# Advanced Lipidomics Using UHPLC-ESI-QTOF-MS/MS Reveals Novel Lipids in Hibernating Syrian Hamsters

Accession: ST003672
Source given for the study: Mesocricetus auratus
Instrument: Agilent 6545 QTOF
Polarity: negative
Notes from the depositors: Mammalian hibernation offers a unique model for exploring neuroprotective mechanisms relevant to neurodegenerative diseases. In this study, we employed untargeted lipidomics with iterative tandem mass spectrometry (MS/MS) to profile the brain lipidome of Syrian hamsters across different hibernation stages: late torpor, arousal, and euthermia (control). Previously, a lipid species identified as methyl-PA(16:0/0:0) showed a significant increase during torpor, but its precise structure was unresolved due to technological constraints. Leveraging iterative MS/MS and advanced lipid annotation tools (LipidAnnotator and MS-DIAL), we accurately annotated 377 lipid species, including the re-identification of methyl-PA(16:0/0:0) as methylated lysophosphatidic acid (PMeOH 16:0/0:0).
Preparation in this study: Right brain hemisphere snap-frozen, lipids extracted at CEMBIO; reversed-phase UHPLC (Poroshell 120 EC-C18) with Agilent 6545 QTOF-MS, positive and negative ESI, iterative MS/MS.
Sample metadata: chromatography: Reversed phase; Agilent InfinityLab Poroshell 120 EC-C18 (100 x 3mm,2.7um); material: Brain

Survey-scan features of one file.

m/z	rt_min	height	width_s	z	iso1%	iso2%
285.243	2.27	3.6e3	7	1	17	-
550.314	2.27	7.0e2	7	-	-	-
352.248	2.27	6.4e2	4	-	-	-
410.290	2.27	6.4e2	7	-	-	-
1006.009	2.27	5.2e2	31	-	-	-
461.291	2.28	7.0e2	21	-	-	-
800.385	2.28	6.1e2	6	-	-	-
253.082	2.28	5.9e2	164	-	-	-
338.268	2.30	1.1e3	4	-	-	-
463.305	2.30	1.0e3	4	-	-	-
553.313	2.30	8.7e2	5	-	-	-
369.264	2.30	7.7e2	7	-	-	-
539.299	2.30	7.0e2	4	-	-	-
299.254	2.30	4.5e2	4	-	-	-
407.282	2.30	4.4e2	20	-	-	-
551.299	2.32	2.0e3	4	-	-	-
509.288	2.32	1.1e3	6	-	-	-
666.362	2.32	8.5e2	8	1	43	-
120.039	2.32	6.1e2	141	-	-	-
353.306	2.34	1.1e3	6	-	-	-
412.306	2.34	1.1e3	7	-	-	-
354.265	2.34	8.5e2	5	-	-	-
660.351	2.34	6.7e2	5	-	-	-
343.248	2.35	2.6e3	6	1	23	-
325.274	2.35	2.1e3	10	1	31	-
506.288	2.35	1.1e3	5	-	-	-
534.319	2.35	1.0e3	4	-	-	-
678.434	2.35	8.4e2	4	-	-	-
353.269	2.35	5.3e2	11	-	-	-
716.496	2.35	5.3e2	4	-	-	-
381.265	2.35	4.4e2	9	-	-	-
349.274	2.37	5.0e2	13	-	-	-
366.301	2.39	3.0e3	10	1	29	-
520.304	2.39	2.3e3	6	1	38	-
562.315	2.39	6.9e2	5	-	-	-
505.254	2.39	6.6e2	4	-	-	-
459.296	2.39	4.7e2	9	-	-	-
576.328	2.40	9.8e2	8	1	39	-
351.290	2.40	9.6e2	16	-	-	-
311.258	2.40	8.2e2	10	-	-	-
503.321	2.40	4.8e2	4	-	-	-
517.339	2.42	1.3e3	7	-	-	-
366.266	2.42	7.4e2	6	-	-	-
515.325	2.42	6.9e2	14	-	-	-
169.972	2.42	4.8e2	8	-	-	-
634.336	2.44	1.1e3	6	-	-	-
523.327	2.44	7.6e2	4	-	-	-
578.344	2.46	4.8e2	7	-	-	-
485.315	2.46	4.7e2	6	-	-	-
411.289	2.47	1.3e3	5	-	-	-
648.351	2.47	1.1e3	6	-	-	-
548.299	2.47	4.8e2	13	-	-	-
330.979	2.47	4.5e2	8	-	-	-
579.330	2.49	2.0e3	5	1	32	17
499.327	2.49	6.5e2	11	-	-	-
356.280	2.51	2.2e3	6	-	-	-
380.280	2.51	2.1e3	6	1	31	-
217.003	2.51	1.1e3	105	-	-	-
433.297	2.51	7.0e2	4	-	-	-
421.295	2.51	5.3e2	17	-	-	-
534.282	2.51	5.3e2	6	-	-	-
535.305	2.51	5.1e2	9	-	-	-
147.004	2.51	5.0e2	37	-	-	-
620.357	2.51	4.3e2	10	-	-	-
394.296	2.52	3.5e3	4	-	-	-
473.283	2.52	1.6e3	5	-	-	-
692.450	2.52	6.9e2	4	-	-	-
670.391	2.52	5.6e2	7	-	-	-
401.240	2.52	5.1e2	8	-	-	-
172.998	2.52	4.6e2	16	-	-	-
429.287	2.54	2.5e3	5	1	27	-
167.975	2.54	1.2e3	71	-	-	-
373.270	2.54	8.4e2	4	-	-	-
654.362	2.56	1.9e3	5	1	36	-
769.378	2.56	8.8e2	5	-	-	-
676.346	2.56	7.0e2	5	-	-	-
652.381	2.56	6.5e2	9	-	-	-
684.406	2.56	5.7e2	8	-	-	-
194.081	2.56	5.1e2	11	-	-	-
117.019	2.56	4.8e2	11	-	-	-
412.343	2.57	1.4e3	6	-	-	-
668.377	2.57	1.4e3	6	-	-	-
593.344	2.57	9.4e2	5	1	41	-
543.352	2.57	8.8e2	6	-	-	-
690.359	2.57	6.0e2	7	-	-	-
383.290	2.57	4.4e2	26	-	-	-
580.361	2.59	3.4e3	6	1	36	-
680.341	2.59	1.6e3	6	1	32	-
428.338	2.59	1.1e3	12	1	33	-
491.238	2.59	9.4e2	4	-	-	-
650.367	2.59	8.6e2	15	-	-	-
425.326	2.59	7.5e2	4	-	-	-
636.350	2.61	3.6e3	6	1	36	-
339.253	2.61	3.3e3	5	1	20	-
319.229	2.61	1.7e3	7	-	-	-
718.352	2.61	1.3e3	5	1	35	-
568.325	2.61	1.2e3	6	-	-	-
518.290	2.61	9.2e2	6	-	-	-
638.365	2.61	6.4e2	9	-	-	-
658.332	2.61	6.2e2	8	-	-	-
536.300	2.61	6.2e2	6	-	-	-
519.292	2.61	5.7e2	58	-	-	-
800.356	2.61	5.4e2	4	-	-	-
622.371	2.62	2.1e3	5	1	38	-
730.510	2.62	1.2e3	5	-	-	-
429.300	2.62	1.0e3	6	-	-	-
269.248	2.62	8.8e2	45	-	-	-
573.319	2.62	5.0e2	4	-	-	-
587.343	2.62	4.9e2	10	-	-	-
489.305	2.64	1.2e3	5	-	-	-
371.279	2.64	7.2e2	8	-	-	-
582.341	2.64	6.8e2	4	-	-	-
499.342	2.65	1.3e3	7	1	51	-
327.290	2.65	7.9e2	4	-	-	-
722.390	2.65	6.6e2	10	-	-	-
525.342	2.65	5.2e2	19	-	-	-
506.296	2.65	5.0e2	6	-	-	-
488.307	2.65	4.6e2	6	-	-	-
636.387	2.67	3.3e3	5	1	32	-
321.245	2.67	2.0e3	4	-	-	-
718.390	2.67	6.6e2	6	-	-	-
550.317	2.67	5.5e2	12	-	-	-
682.361	2.67	4.8e2	17	-	-	-
278.187	2.67	4.7e2	18	-	-	-
292.202	2.67	4.5e2	11	-	-	-
419.316	2.69	1.7e3	5	1	33	-
642.300	2.69	1.7e3	5	1	37	-
455.301	2.69	9.6e2	6	-	-	-
410.326	2.69	9.5e2	4	-	-	-
724.302	2.69	9.3e2	5	-	-	-
345.262	2.69	9.2e2	13	-	-	-
607.362	2.69	8.6e2	5	-	-	-
350.305	2.69	6.0e2	8	-	-	-
413.297	2.69	5.8e2	9	-	-	-
456.303	2.69	5.0e2	4	-	-	-
449.326	2.70	3.4e3	5	1	26	-
534.280	2.70	1.7e3	4	-	-	-
616.284	2.70	9.9e2	5	-	-	-
586.290	2.70	7.0e2	4	-	-	-
101.060	2.70	5.7e2	65	-	-	-
664.378	2.70	4.8e2	6	-	-	-
242.175	2.70	4.4e2	8	-	-	-
285.181	2.72	1.5e3	164	-	-	-
746.386	2.72	5.0e2	9	-	-	-
309.172	2.72	4.9e2	27	-	-	-
354.301	2.74	1.4e3	4	-	-	-
405.286	2.74	5.4e2	5	-	-	-
327.253	2.74	4.5e2	22	-	-	-
79.965	2.74	4.3e2	12	-	-	-
390.268	2.75	3.6e3	4	-	-	-
399.275	2.75	1.2e3	5	-	-	-
481.315	2.75	5.2e2	5	-	-	-
537.342	2.75	4.8e2	20	-	-	-
325.274	2.77	1.6e3	12	1	32	-
369.301	2.77	1.4e3	8	-	-	-
662.364	2.77	1.3e3	6	-	-	-
587.335	2.77	8.8e2	5	-	-	-
353.270	2.77	8.4e2	5	-	-	-
744.367	2.77	6.1e2	4	-	-	-
602.307	2.78	2.9e3	5	1	41	-
491.337	2.78	1.5e3	7	1	28	-
729.383	2.78	1.1e3	5	1	49	-
407.256	2.78	1.0e3	5	-	-	-
684.309	2.78	8.6e2	5	-	-	-
382.296	2.78	5.8e2	6	-	-	-
676.382	2.78	4.4e2	14	-	-	-
616.323	2.80	2.3e3	5	1	41	-
515.320	2.80	9.9e2	6	-	-	-
349.235	2.80	9.7e2	6	-	-	-
305.248	2.80	8.7e2	4	-	-	-
532.312	2.80	7.3e2	6	-	-	-
698.326	2.80	6.6e2	4	-	-	-
697.358	2.80	6.3e2	8	1	71	-
473.323	2.80	5.5e2	7	-	-	-
621.375	2.80	5.3e2	4	1	54	-
638.366	2.80	5.2e2	14	-	-	-
480.321	2.80	5.1e2	7	-	-	-
353.306	2.80	5.1e2	6	-	-	-
396.901	2.80	4.9e2	12	-	-	-
127.076	2.80	4.5e2	21	-	-	-
416.300	2.82	8.6e2	4	-	-	-
417.300	2.82	7.8e2	18	-	-	-
640.346	2.83	3.0e3	6	1	37	-
608.321	2.83	1.9e3	6	1	36	-
630.301	2.83	8.8e2	5	-	-	-
506.288	2.83	7.2e2	4	-	-	-
131.034	2.83	6.2e2	45	-	-	-
431.239	2.83	5.6e2	4	-	-	-
401.301	2.85	2.5e3	5	1	21	-
941.003	2.85	2.1e3	162	-	-	-
323.258	2.85	1.4e3	7	-	-	-
433.331	2.85	1.3e3	9	-	-	-
607.326	2.85	5.5e2	4	-	-	-
413.290	2.85	5.3e2	5	-	-	-
728.378	2.85	5.2e2	4	-	-	-
483.331	2.85	4.4e2	7	-	-	-
560.296	2.87	2.0e3	5	-	-	-
642.299	2.87	1.2e3	5	-	-	-
564.330	2.87	5.4e2	8	-	-	-
143.071	2.87	5.1e2	27	-	-	-
